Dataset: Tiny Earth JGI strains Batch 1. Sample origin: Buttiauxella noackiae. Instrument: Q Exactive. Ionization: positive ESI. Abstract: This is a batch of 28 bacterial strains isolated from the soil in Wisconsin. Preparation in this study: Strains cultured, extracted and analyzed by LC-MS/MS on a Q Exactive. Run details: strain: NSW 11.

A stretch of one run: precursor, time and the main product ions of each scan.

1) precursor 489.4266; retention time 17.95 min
171.018 | 1000; 489.426 | 729; 185.034 | 711; 89.062 | 697; 229.007 | 674; 169.039 | 636; 371.171 | 598; 69.047 | 540; 167.023 | 517; 153.007 | 456; 237.139 | 442; 475.410 | 421; 133.089 | 417; 153.043 | 318

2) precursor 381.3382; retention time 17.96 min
93.039 | 1000; 332.339 | 683; 91.057 | 639; 371.171 | 507; 89.062 | 377; 360.371 | 332; 357.155 | 327; 69.047 | 297; 171.018 | 271; 133.089 | 258; 237.139 | 250; 58.067 | 245; 209.053 | 222; 381.338 | 209

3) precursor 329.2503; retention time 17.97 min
93.039 | 1000; 91.057 | 693; 89.062 | 327; 58.067 | 263; 57.072 | 246; 71.088 | 228; 133.089 | 215; 69.047 | 212; 240.274 | 194; 312.333 | 193; 109.034 | 169; 75.028 | 167; 329.250 | 163; 237.139 | 148

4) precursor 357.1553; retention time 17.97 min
93.039 | 1000; 332.338 | 881; 91.057 | 415; 89.062 | 348; 329.250 | 330; 357.155 | 327; 345.326 | 322; 312.333 | 267; 57.072 | 207; 133.089 | 202; 71.088 | 187; 333.342 | 186; 69.047 | 182; 109.034 | 170

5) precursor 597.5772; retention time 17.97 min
371.171 | 1000; 597.577 | 686; 357.155 | 478; 387.210 | 447; 69.047 | 436; 89.062 | 402; 133.089 | 251; 57.072 | 245; 229.007 | 239; 185.034 | 233; 171.018 | 233; 71.088 | 226; 329.250 | 218; 117.076 | 212

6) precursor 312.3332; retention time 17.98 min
93.039 | 1000; 312.333 | 442; 91.057 | 319; 89.062 | 251; 57.072 | 214; 71.088 | 196; 109.034 | 182; 133.089 | 181; 75.028 | 162; 69.047 | 142; 240.274 | 142; 85.104 | 131; 237.139 | 127; 131.092 | 121

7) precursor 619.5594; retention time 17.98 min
597.577 | 1000; 598.580 | 493; 387.211 | 474; 69.047 | 339; 89.062 | 335; 371.171 | 312; 185.034 | 296; 169.039 | 267; 405.331 | 261; 171.018 | 251; 619.559 | 231; 57.072 | 225; 75.028 | 222; 117.076 | 220

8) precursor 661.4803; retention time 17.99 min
639.498 | 1000; 597.577 | 543; 640.501 | 468; 371.171 | 439; 387.211 | 416; 89.062 | 332; 69.047 | 304; 598.580 | 260; 185.034 | 245; 171.018 | 244; 75.028 | 240; 57.072 | 236; 61.013 | 232; 117.076 | 232

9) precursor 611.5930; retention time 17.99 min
597.577 | 1000; 371.171 | 780; 387.211 | 752; 69.047 | 583; 89.062 | 546; 598.580 | 522; 171.018 | 429; 185.034 | 347; 405.331 | 345; 133.089 | 336; 229.007 | 330; 57.072 | 330; 169.039 | 326; 357.155 | 285

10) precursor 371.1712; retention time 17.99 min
93.039 | 1000; 91.057 | 380; 89.062 | 311; 332.339 | 260; 371.171 | 257; 345.326 | 230; 109.034 | 195; 133.089 | 181; 69.047 | 177; 58.067 | 168; 57.072 | 160; 237.139 | 153; 171.018 | 152; 75.028 | 152

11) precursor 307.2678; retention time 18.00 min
93.039 | 1000; 91.057 | 627; 89.062 | 366; 57.072 | 274; 240.274 | 269; 71.088 | 268; 69.047 | 251; 133.089 | 245; 58.067 | 233; 109.034 | 216; 85.104 | 189; 284.337 | 183; 75.028 | 153; 237.139 | 149

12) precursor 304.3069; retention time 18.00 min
93.039 | 1000; 89.062 | 277; 91.057 | 252; 71.088 | 219; 57.072 | 214; 109.034 | 207; 133.089 | 187; 69.047 | 181; 260.170 | 178; 75.028 | 161; 131.092 | 143; 237.139 | 135; 85.104 | 133; 284.338 | 131

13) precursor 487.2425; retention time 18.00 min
171.018 | 1000; 89.062 | 854; 371.171 | 757; 185.034 | 752; 169.039 | 660; 69.047 | 655; 167.023 | 593; 133.089 | 532; 237.139 | 441; 153.007 | 438; 229.007 | 410; 151.028 | 397; 153.043 | 378; 405.331 | 357

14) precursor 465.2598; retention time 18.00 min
171.018 | 1000; 89.062 | 846; 185.034 | 730; 169.039 | 619; 371.171 | 618; 69.047 | 537; 133.089 | 521; 153.007 | 494; 237.139 | 480; 229.007 | 469; 167.023 | 462; 385.301 | 397; 405.330 | 371; 57.072 | 340

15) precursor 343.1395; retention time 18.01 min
91.057 | 1000; 332.338 | 985; 93.039 | 803; 240.274 | 376; 58.067 | 346; 89.062 | 245; 333.342 | 232; 133.089 | 170; 71.088 | 157; 69.047 | 154; 109.034 | 143; 70.067 | 142; 57.072 | 134; 237.139 | 126

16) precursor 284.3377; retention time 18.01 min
93.039 | 1000; 91.057 | 464; 260.170 | 416; 71.088 | 275; 57.072 | 273; 89.062 | 267; 240.274 | 246; 69.047 | 238; 133.089 | 217; 109.034 | 213; 75.028 | 188; 85.104 | 184; 58.067 | 162; 131.092 | 152

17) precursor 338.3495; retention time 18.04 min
332.339 | 1000; 93.039 | 755; 71.088 | 392; 89.062 | 387; 57.072 | 360; 333.342 | 278; 91.057 | 278; 338.349 | 260; 133.089 | 253; 69.047 | 252; 85.104 | 251; 237.139 | 222; 83.088 | 193; 97.104 | 182

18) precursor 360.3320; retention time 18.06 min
332.338 | 1000; 338.349 | 735; 93.039 | 637; 57.072 | 477; 357.155 | 449; 83.088 | 443; 71.088 | 416; 91.057 | 415; 97.104 | 410; 69.072 | 387; 89.062 | 308; 95.088 | 285; 360.332 | 274; 85.104 | 250

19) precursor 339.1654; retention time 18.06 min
57.072 | 1000; 93.039 | 974; 83.088 | 918; 71.088 | 865; 97.104 | 845; 69.072 | 772; 91.057 | 567; 85.104 | 565; 95.088 | 542; 81.072 | 497; 89.062 | 494; 111.120 | 462; 321.322 | 454; 332.339 | 435

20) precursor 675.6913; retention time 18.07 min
371.171 | 1000; 69.047 | 738; 89.062 | 690; 338.349 | 570; 355.078 | 557; 133.089 | 412; 357.155 | 404; 185.034 | 368; 57.072 | 367; 639.498 | 365; 169.039 | 344; 299.069 | 288; 73.049 | 256; 91.060 | 246

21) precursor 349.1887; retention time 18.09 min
93.039 | 1000; 332.339 | 901; 91.057 | 829; 71.088 | 541; 57.072 | 528; 338.349 | 517; 83.088 | 430; 89.062 | 395; 345.326 | 372; 69.047 | 372; 97.104 | 350; 85.104 | 334; 69.072 | 328; 58.067 | 316

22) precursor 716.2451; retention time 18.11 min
355.078 | 1000; 69.047 | 957; 73.049 | 881; 371.171 | 784; 91.060 | 761; 299.069 | 580; 359.037 | 532; 89.062 | 500; 285.016 | 499; 185.034 | 475; 237.085 | 457; 357.155 | 428; 371.110 | 391; 169.039 | 361

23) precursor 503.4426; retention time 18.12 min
355.078 | 1000; 371.110 | 624; 69.047 | 501; 371.171 | 492; 171.018 | 384; 429.098 | 370; 185.034 | 364; 356.078 | 341; 359.036 | 334; 169.039 | 333; 299.068 | 324; 237.085 | 321; 357.155 | 291; 89.062 | 286

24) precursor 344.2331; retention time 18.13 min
332.339 | 1000; 93.039 | 855; 69.047 | 822; 91.057 | 733; 73.049 | 501; 299.069 | 478; 91.060 | 440; 71.088 | 333; 58.067 | 291; 167.059 | 269; 237.085 | 266; 57.072 | 258; 333.342 | 249; 240.274 | 245

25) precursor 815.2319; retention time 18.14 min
355.078 | 1000; 91.060 | 857; 73.049 | 848; 299.068 | 663; 69.047 | 590; 285.016 | 579; 359.036 | 457; 356.078 | 325; 371.109 | 325; 167.059 | 273; 223.069 | 260; 225.048 | 225; 429.098 | 213; 357.075 | 205

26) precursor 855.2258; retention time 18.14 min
355.078 | 1000; 73.049 | 778; 91.060 | 778; 299.068 | 666; 69.047 | 633; 285.016 | 587; 359.036 | 445; 356.078 | 345; 371.109 | 276; 167.059 | 265; 223.069 | 247; 371.171 | 230; 225.048 | 205; 357.075 | 205

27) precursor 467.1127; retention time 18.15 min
73.049 | 1000; 91.060 | 977; 359.036 | 930; 355.078 | 762; 167.059 | 547; 69.047 | 545; 371.109 | 482; 149.048 | 383; 371.171 | 332; 429.098 | 305; 360.037 | 303; 299.069 | 284; 185.034 | 257; 171.018 | 255

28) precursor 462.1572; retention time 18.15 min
73.049 | 1000; 91.060 | 955; 359.036 | 728; 167.059 | 489; 69.047 | 380; 355.078 | 376; 149.048 | 349; 371.109 | 239; 360.037 | 237; 171.018 | 200; 429.098 | 199; 371.171 | 185; 185.034 | 183; 225.048 | 179

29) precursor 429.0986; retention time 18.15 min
359.036 | 1000; 73.049 | 919; 91.060 | 890; 167.059 | 496; 355.078 | 491; 371.109 | 369; 69.047 | 330; 360.037 | 316; 429.098 | 315; 149.048 | 295; 371.171 | 290; 361.034 | 203; 299.068 | 197; 171.018 | 193

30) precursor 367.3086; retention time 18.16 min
359.036 | 1000; 73.049 | 581; 91.060 | 477; 93.039 | 436; 91.057 | 363; 360.037 | 310; 167.059 | 301; 149.048 | 266; 332.339 | 262; 361.034 | 205; 69.047 | 202; 355.078 | 187; 71.088 | 156; 341.025 | 152

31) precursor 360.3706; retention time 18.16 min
73.049 | 1000; 91.060 | 831; 93.039 | 576; 167.059 | 495; 149.048 | 400; 332.339 | 395; 69.047 | 358; 91.057 | 334; 355.078 | 300; 71.088 | 265; 341.025 | 265; 57.072 | 216; 237.139 | 201; 85.104 | 185

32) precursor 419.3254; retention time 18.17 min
359.036 | 1000; 73.049 | 798; 91.060 | 765; 167.059 | 460; 371.171 | 330; 360.037 | 304; 149.048 | 302; 171.018 | 301; 69.047 | 247; 237.139 | 216; 185.034 | 211; 361.034 | 206; 169.039 | 200; 93.039 | 197

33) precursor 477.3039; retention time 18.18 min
91.060 | 1000; 73.049 | 977; 359.036 | 760; 171.018 | 573; 167.059 | 496; 185.034 | 495; 69.047 | 460; 371.171 | 414; 169.039 | 407; 365.176 | 405; 253.048 | 386; 57.072 | 365; 167.023 | 343; 149.048 | 339

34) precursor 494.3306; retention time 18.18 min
253.048 | 1000; 365.176 | 998; 371.171 | 980; 185.034 | 962; 171.018 | 908; 91.060 | 793; 309.112 | 775; 489.426 | 769; 169.039 | 767; 69.047 | 759; 73.049 | 730; 167.023 | 635; 359.036 | 615; 57.072 | 597

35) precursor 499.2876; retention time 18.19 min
365.176 | 1000; 253.048 | 879; 171.018 | 865; 185.034 | 840; 489.426 | 763; 309.112 | 761; 169.039 | 711; 371.171 | 642; 167.023 | 577; 69.047 | 572; 57.072 | 521; 237.139 | 482; 153.043 | 413; 475.410 | 378

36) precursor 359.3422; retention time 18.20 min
91.057 | 1000; 332.339 | 999; 93.039 | 701; 240.274 | 366; 58.067 | 365; 69.047 | 359; 357.155 | 357; 71.088 | 300; 57.072 | 287; 309.112 | 248; 333.342 | 232; 345.326 | 226; 339.165 | 218; 85.104 | 193

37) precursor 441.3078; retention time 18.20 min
371.171 | 1000; 171.018 | 936; 69.047 | 835; 365.176 | 791; 185.034 | 729; 57.072 | 726; 309.112 | 643; 169.039 | 624; 253.048 | 604; 357.155 | 572; 237.139 | 556; 167.023 | 521; 71.088 | 511; 153.007 | 444

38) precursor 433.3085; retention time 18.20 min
371.171 | 1000; 171.018 | 999; 69.047 | 909; 365.176 | 804; 57.072 | 788; 185.034 | 750; 169.039 | 710; 71.088 | 698; 237.139 | 693; 309.112 | 581; 167.023 | 563; 253.048 | 549; 357.155 | 496; 89.062 | 490

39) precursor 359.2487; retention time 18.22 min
332.339 | 1000; 93.039 | 913; 91.057 | 760; 71.088 | 547; 69.047 | 391; 57.072 | 377; 85.104 | 367; 357.155 | 332; 237.139 | 310; 149.027 | 293; 339.165 | 288; 345.326 | 285; 171.018 | 275; 333.342 | 275

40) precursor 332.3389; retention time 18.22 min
332.339 | 1000; 93.039 | 613; 91.057 | 477; 71.088 | 298; 240.274 | 218; 57.072 | 215; 85.104 | 192; 69.047 | 185; 149.027 | 170; 58.067 | 158; 142.942 | 151; 237.139 | 130; 284.337 | 118; 109.034 | 114

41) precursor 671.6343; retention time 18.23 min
371.171 | 1000; 69.047 | 624; 89.062 | 528; 357.155 | 447; 185.034 | 392; 639.498 | 355; 169.039 | 342; 133.089 | 306; 339.165 | 281; 355.078 | 279; 57.072 | 261; 387.210 | 244; 229.007 | 220; 153.043 | 205

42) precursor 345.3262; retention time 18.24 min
93.039 | 1000; 91.057 | 806; 332.338 | 732; 71.088 | 472; 237.139 | 374; 57.072 | 345; 85.104 | 338; 69.047 | 333; 345.326 | 306; 149.027 | 291; 58.067 | 285; 239.118 | 276; 240.274 | 263; 171.018 | 255

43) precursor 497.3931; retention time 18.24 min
171.018 | 1000; 489.426 | 927; 185.034 | 894; 371.171 | 844; 169.039 | 766; 167.023 | 621; 237.139 | 544; 475.410 | 486; 69.047 | 481; 153.043 | 416; 405.331 | 413; 151.028 | 405; 153.007 | 398; 490.429 | 387

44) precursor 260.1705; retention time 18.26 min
93.039 | 1000; 260.171 | 706; 91.057 | 662; 71.088 | 585; 70.067 | 473; 104.995 | 447; 57.072 | 433; 149.027 | 431; 85.104 | 410; 69.047 | 358; 240.274 | 354; 142.942 | 295; 83.088 | 259; 95.088 | 257

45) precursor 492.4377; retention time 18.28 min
171.018 | 1000; 185.034 | 927; 489.426 | 860; 169.039 | 729; 371.171 | 686; 167.023 | 645; 237.139 | 513; 229.007 | 477; 153.043 | 425; 153.007 | 425; 69.047 | 424; 475.410 | 410; 405.331 | 388; 151.028 | 367

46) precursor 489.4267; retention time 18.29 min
371.171 | 1000; 171.018 | 881; 185.034 | 836; 489.426 | 810; 169.039 | 667; 167.023 | 605; 237.139 | 533; 69.047 | 450; 153.043 | 410; 229.007 | 398; 357.155 | 383; 153.007 | 382; 475.410 | 377; 151.028 | 364

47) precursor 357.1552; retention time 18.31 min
91.057 | 1000; 93.039 | 563; 332.339 | 420; 58.067 | 385; 240.274 | 264; 357.155 | 244; 71.088 | 197; 237.139 | 160; 57.072 | 154; 345.326 | 153; 70.067 | 142; 85.104 | 139; 171.018 | 136; 69.047 | 131

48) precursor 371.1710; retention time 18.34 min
91.057 | 1000; 93.039 | 972; 371.171 | 700; 332.338 | 597; 58.067 | 381; 240.274 | 338; 357.155 | 290; 171.018 | 276; 69.047 | 272; 71.088 | 268; 237.139 | 261; 360.370 | 240; 57.072 | 229; 359.248 | 224

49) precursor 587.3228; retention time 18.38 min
371.171 | 1000; 69.047 | 586; 229.007 | 368; 357.155 | 266; 57.072 | 255; 531.259 | 240; 372.174 | 205; 185.034 | 203; 355.078 | 201; 89.062 | 172; 387.210 | 169; 169.039 | 162; 475.195 | 159; 282.285 | 155

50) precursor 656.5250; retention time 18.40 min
371.171 | 1000; 69.047 | 350; 357.155 | 322; 185.034 | 276; 639.498 | 276; 169.039 | 237; 372.175 | 222; 167.023 | 196; 229.007 | 167; 153.043 | 165; 405.331 | 160; 355.078 | 153; 387.211 | 152; 57.072 | 141

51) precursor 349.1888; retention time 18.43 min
332.339 | 1000; 93.039 | 946; 91.057 | 678; 345.326 | 353; 237.139 | 277; 240.274 | 255; 58.067 | 241; 333.342 | 239; 69.047 | 207; 171.018 | 199; 239.118 | 191; 109.034 | 189; 71.088 | 162; 149.027 | 162

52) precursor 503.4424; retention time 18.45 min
171.018 | 1000; 371.171 | 939; 185.034 | 797; 489.426 | 765; 169.039 | 693; 167.023 | 622; 237.139 | 492; 153.007 | 454; 69.047 | 406; 475.410 | 379; 153.043 | 376; 405.331 | 352; 151.028 | 325; 490.429 | 279

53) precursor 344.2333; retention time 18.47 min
332.339 | 1000; 91.057 | 715; 93.039 | 522; 240.274 | 304; 333.342 | 245; 58.067 | 241; 69.047 | 157; 237.139 | 151; 70.067 | 130; 239.119 | 129; 171.018 | 125; 109.034 | 100; 57.072 | 88; 71.088 | 82

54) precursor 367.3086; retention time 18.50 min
93.039 | 1000; 332.339 | 755; 359.248 | 432; 357.155 | 403; 91.057 | 377; 237.139 | 374; 171.018 | 335; 345.326 | 321; 360.370 | 301; 69.047 | 250; 239.118 | 240; 169.039 | 201; 109.034 | 196; 185.034 | 190

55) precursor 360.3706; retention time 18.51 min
93.039 | 1000; 332.339 | 983; 91.057 | 606; 357.155 | 470; 237.139 | 354; 360.371 | 324; 345.326 | 284; 171.018 | 268; 333.342 | 266; 240.274 | 246; 58.067 | 225; 69.047 | 201; 239.118 | 200; 169.039 | 194

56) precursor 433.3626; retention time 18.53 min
371.171 | 1000; 171.018 | 922; 169.039 | 865; 185.034 | 636; 237.139 | 611; 167.059 | 550; 405.331 | 472; 167.023 | 446; 153.007 | 445; 183.055 | 420; 151.028 | 419; 69.047 | 382; 229.007 | 381; 419.347 | 350

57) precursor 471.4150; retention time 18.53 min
171.018 | 1000; 169.039 | 877; 371.171 | 775; 185.034 | 759; 237.139 | 532; 167.023 | 505; 151.028 | 425; 153.007 | 425; 167.059 | 407; 405.331 | 406; 153.043 | 402; 229.007 | 374; 69.047 | 360; 183.055 | 338

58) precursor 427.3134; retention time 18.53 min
371.171 | 1000; 169.039 | 665; 171.018 | 596; 167.059 | 487; 237.139 | 483; 185.034 | 474; 405.330 | 380; 183.055 | 323; 167.023 | 299; 419.346 | 295; 69.047 | 295; 151.028 | 286; 229.007 | 281; 153.007 | 260

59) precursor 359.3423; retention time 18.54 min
93.039 | 1000; 332.339 | 925; 91.057 | 918; 357.155 | 450; 58.067 | 323; 237.139 | 317; 240.274 | 288; 169.039 | 287; 171.018 | 286; 345.326 | 283; 239.118 | 248; 333.342 | 234; 69.047 | 232; 167.059 | 192

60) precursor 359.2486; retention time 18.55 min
93.039 | 1000; 332.339 | 787; 91.057 | 523; 357.155 | 355; 359.249 | 322; 345.326 | 280; 237.139 | 260; 171.018 | 250; 239.119 | 203; 240.274 | 194; 333.342 | 193; 69.047 | 187; 109.034 | 170; 58.067 | 162

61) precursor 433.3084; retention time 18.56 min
371.171 | 1000; 171.018 | 919; 169.039 | 684; 185.034 | 655; 237.139 | 642; 153.007 | 461; 405.331 | 442; 167.023 | 439; 69.047 | 425; 229.007 | 412; 239.118 | 391; 151.028 | 362; 153.043 | 332; 433.308 | 298

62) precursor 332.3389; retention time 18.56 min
332.339 | 1000; 93.039 | 868; 91.057 | 681; 240.274 | 278; 58.067 | 237; 69.047 | 197; 237.139 | 192; 109.034 | 174; 239.118 | 161; 57.072 | 158; 171.018 | 151; 71.088 | 140; 284.338 | 128; 75.028 | 125

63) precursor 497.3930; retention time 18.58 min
171.018 | 1000; 489.426 | 948; 185.034 | 887; 371.171 | 771; 169.039 | 700; 167.023 | 630; 237.139 | 555; 475.410 | 475; 69.047 | 446; 153.007 | 430; 153.043 | 421; 405.331 | 379; 229.007 | 373; 151.028 | 371

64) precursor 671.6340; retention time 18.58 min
371.171 | 1000; 69.047 | 771; 355.078 | 713; 371.110 | 361; 639.498 | 349; 299.069 | 342; 359.037 | 294; 185.034 | 291; 429.098 | 290; 357.155 | 283; 73.049 | 270; 169.039 | 263; 91.060 | 256; 387.211 | 240

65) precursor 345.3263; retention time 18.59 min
332.339 | 1000; 93.039 | 963; 91.057 | 621; 69.047 | 585; 345.326 | 425; 237.139 | 336; 333.342 | 298; 171.018 | 269; 58.067 | 228; 239.118 | 227; 240.274 | 210; 71.088 | 180; 57.072 | 174; 299.069 | 171

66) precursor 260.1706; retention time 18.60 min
93.039 | 1000; 260.171 | 974; 69.047 | 499; 104.995 | 430; 91.057 | 414; 57.072 | 340; 71.088 | 334; 70.067 | 330; 85.104 | 278; 109.035 | 224; 240.274 | 207; 149.027 | 205; 115.090 | 196; 75.028 | 195

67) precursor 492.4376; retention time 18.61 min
355.078 | 1000; 371.109 | 934; 69.047 | 836; 429.098 | 680; 371.171 | 660; 171.018 | 561; 185.034 | 521; 489.426 | 465; 169.039 | 443; 299.069 | 382; 445.130 | 371; 167.023 | 347; 356.078 | 333; 237.139 | 317

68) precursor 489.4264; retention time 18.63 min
355.078 | 1000; 69.047 | 919; 371.110 | 892; 171.018 | 816; 489.426 | 744; 185.034 | 669; 429.098 | 642; 169.039 | 603; 371.171 | 601; 167.023 | 484; 237.139 | 438; 299.069 | 427; 445.130 | 376; 153.007 | 354

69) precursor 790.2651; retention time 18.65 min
371.171 | 1000; 69.047 | 613; 355.078 | 593; 299.069 | 517; 91.060 | 460; 73.049 | 446; 359.037 | 360; 237.085 | 359; 285.016 | 301; 357.155 | 293; 372.175 | 214; 167.059 | 199; 371.110 | 198; 429.099 | 181

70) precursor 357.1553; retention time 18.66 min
91.057 | 1000; 93.039 | 645; 332.339 | 453; 58.067 | 398; 357.155 | 285; 240.274 | 260; 69.047 | 232; 70.067 | 178; 237.139 | 152; 299.069 | 150; 75.028 | 149; 355.078 | 140; 171.018 | 130; 345.326 | 127

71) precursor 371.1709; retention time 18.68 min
371.171 | 1000; 93.039 | 970; 91.057 | 759; 332.339 | 567; 69.047 | 435; 171.018 | 385; 237.139 | 384; 58.067 | 304; 239.118 | 288; 357.155 | 281; 340.365 | 279; 345.326 | 252; 71.088 | 247; 57.072 | 246

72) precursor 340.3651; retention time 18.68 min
332.339 | 1000; 93.039 | 969; 91.057 | 482; 340.365 | 414; 69.047 | 381; 237.139 | 365; 171.018 | 277; 239.118 | 275; 71.088 | 255; 85.104 | 248; 57.072 | 239; 333.342 | 239; 299.068 | 201; 109.034 | 187

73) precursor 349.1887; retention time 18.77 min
93.039 | 1000; 332.339 | 737; 91.057 | 448; 345.326 | 400; 237.139 | 371; 239.118 | 269; 171.018 | 242; 69.047 | 220; 109.034 | 212; 57.072 | 209; 229.007 | 207; 71.088 | 206; 349.189 | 198; 85.104 | 192

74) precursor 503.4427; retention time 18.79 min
171.018 | 1000; 371.171 | 777; 489.426 | 757; 185.034 | 751; 169.039 | 700; 167.023 | 572; 475.410 | 465; 237.139 | 441; 153.007 | 423; 153.043 | 416; 405.331 | 329; 151.028 | 319; 490.429 | 299; 69.047 | 271

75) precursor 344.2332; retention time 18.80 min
93.039 | 1000; 332.339 | 677; 237.139 | 418; 91.057 | 397; 171.018 | 320; 239.118 | 314; 69.047 | 258; 109.034 | 215; 57.072 | 211; 71.088 | 199; 229.007 | 197; 333.342 | 175; 153.007 | 173; 240.274 | 155

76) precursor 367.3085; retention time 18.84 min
93.039 | 1000; 332.339 | 471; 91.057 | 403; 237.139 | 391; 171.018 | 354; 69.047 | 276; 359.248 | 262; 239.118 | 257; 345.326 | 242; 153.007 | 217; 185.034 | 208; 360.371 | 202; 299.068 | 197; 357.155 | 194

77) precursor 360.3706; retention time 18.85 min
332.338 | 1000; 93.039 | 765; 357.155 | 488; 91.057 | 486; 299.068 | 408; 237.139 | 338; 360.370 | 336; 171.018 | 300; 345.326 | 279; 239.118 | 279; 333.342 | 264; 69.047 | 232; 240.274 | 229; 349.189 | 168

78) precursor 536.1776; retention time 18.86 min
299.068 | 1000; 371.171 | 970; 185.034 | 884; 171.018 | 754; 169.039 | 728; 489.426 | 680; 167.023 | 644; 237.139 | 463; 153.043 | 432; 151.028 | 391; 153.007 | 352; 167.059 | 340; 490.429 | 295; 357.155 | 281

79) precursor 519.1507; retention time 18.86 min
299.068 | 1000; 171.018 | 549; 185.034 | 486; 169.039 | 385; 167.023 | 348; 167.059 | 343; 371.171 | 331; 489.426 | 307; 149.048 | 281; 153.007 | 255; 73.049 | 245; 237.139 | 239; 300.069 | 234; 153.043 | 232

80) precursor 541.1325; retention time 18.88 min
299.068 | 1000; 167.059 | 376; 149.048 | 249; 300.069 | 238; 73.049 | 222; 91.060 | 209; 171.018 | 189; 185.034 | 165; 344.984 | 150; 301.065 | 146; 169.039 | 136; 281.057 | 131; 415.046 | 118; 167.023 | 108

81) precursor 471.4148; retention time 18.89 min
299.068 | 1000; 167.059 | 310; 300.069 | 238; 149.048 | 225; 171.018 | 179; 73.049 | 159; 281.057 | 150; 301.065 | 136; 344.984 | 131; 371.171 | 130; 91.060 | 129; 415.046 | 121; 185.034 | 114; 169.039 | 104

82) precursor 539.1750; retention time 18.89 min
299.068 | 1000; 167.059 | 347; 149.048 | 264; 300.069 | 236; 73.049 | 229; 91.060 | 190; 171.018 | 171; 185.034 | 154; 281.057 | 153; 344.984 | 145; 301.065 | 131; 169.039 | 120; 371.171 | 118; 415.046 | 108

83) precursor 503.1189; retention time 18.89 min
299.068 | 1000; 167.059 | 306; 300.068 | 240; 149.048 | 230; 171.018 | 196; 73.049 | 162; 185.034 | 150; 301.065 | 142; 91.060 | 141; 489.426 | 141; 281.057 | 139; 344.984 | 132; 169.039 | 125; 415.046 | 125

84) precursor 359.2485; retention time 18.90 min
299.068 | 1000; 300.069 | 244; 167.059 | 200; 149.048 | 162; 281.057 | 154; 301.065 | 142; 332.338 | 120; 91.057 | 112; 239.100 | 80; 73.049 | 76; 344.984 | 72; 237.139 | 70; 171.018 | 66; 69.047 | 64

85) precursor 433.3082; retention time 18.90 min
299.068 | 1000; 167.059 | 290; 300.069 | 228; 149.048 | 189; 171.018 | 175; 415.046 | 139; 281.057 | 132; 73.049 | 131; 301.065 | 131; 371.171 | 120; 344.984 | 113; 91.060 | 112; 185.034 | 109; 237.139 | 107

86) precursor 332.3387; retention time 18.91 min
299.068 | 1000; 91.057 | 319; 332.338 | 256; 300.069 | 241; 167.059 | 197; 149.048 | 172; 281.057 | 154; 69.047 | 145; 301.065 | 139; 58.067 | 119; 237.139 | 117; 239.100 | 91; 240.274 | 86; 239.118 | 81

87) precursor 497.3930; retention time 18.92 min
299.068 | 1000; 171.018 | 858; 185.034 | 693; 371.171 | 631; 489.426 | 575; 169.039 | 556; 167.023 | 503; 237.139 | 409; 153.007 | 383; 69.047 | 370; 167.059 | 355; 475.410 | 333; 153.043 | 319; 151.028 | 314

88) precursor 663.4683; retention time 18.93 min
371.171 | 1000; 69.047 | 708; 355.078 | 532; 429.098 | 387; 229.007 | 298; 359.036 | 296; 299.069 | 282; 495.277 | 281; 239.100 | 247; 357.155 | 245; 372.174 | 208; 439.213 | 191; 73.049 | 183; 356.078 | 175

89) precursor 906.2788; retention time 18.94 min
371.171 | 1000; 69.047 | 938; 355.078 | 794; 73.049 | 657; 299.068 | 633; 359.036 | 626; 91.060 | 602; 239.100 | 550; 719.352 | 532; 429.099 | 521; 167.059 | 385; 225.048 | 368; 285.016 | 357; 356.078 | 255

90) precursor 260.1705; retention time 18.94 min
260.170 | 1000; 69.047 | 634; 149.027 | 441; 57.072 | 342; 71.088 | 272; 91.057 | 235; 85.104 | 232; 237.139 | 226; 104.995 | 210; 239.118 | 209; 167.038 | 181; 93.039 | 171; 70.067 | 160; 83.088 | 150

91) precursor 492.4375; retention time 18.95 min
171.018 | 1000; 185.034 | 774; 489.426 | 759; 169.039 | 675; 69.047 | 584; 167.023 | 543; 371.171 | 536; 237.139 | 473; 153.007 | 466; 475.410 | 403; 229.007 | 363; 153.043 | 352; 151.028 | 332; 299.069 | 310
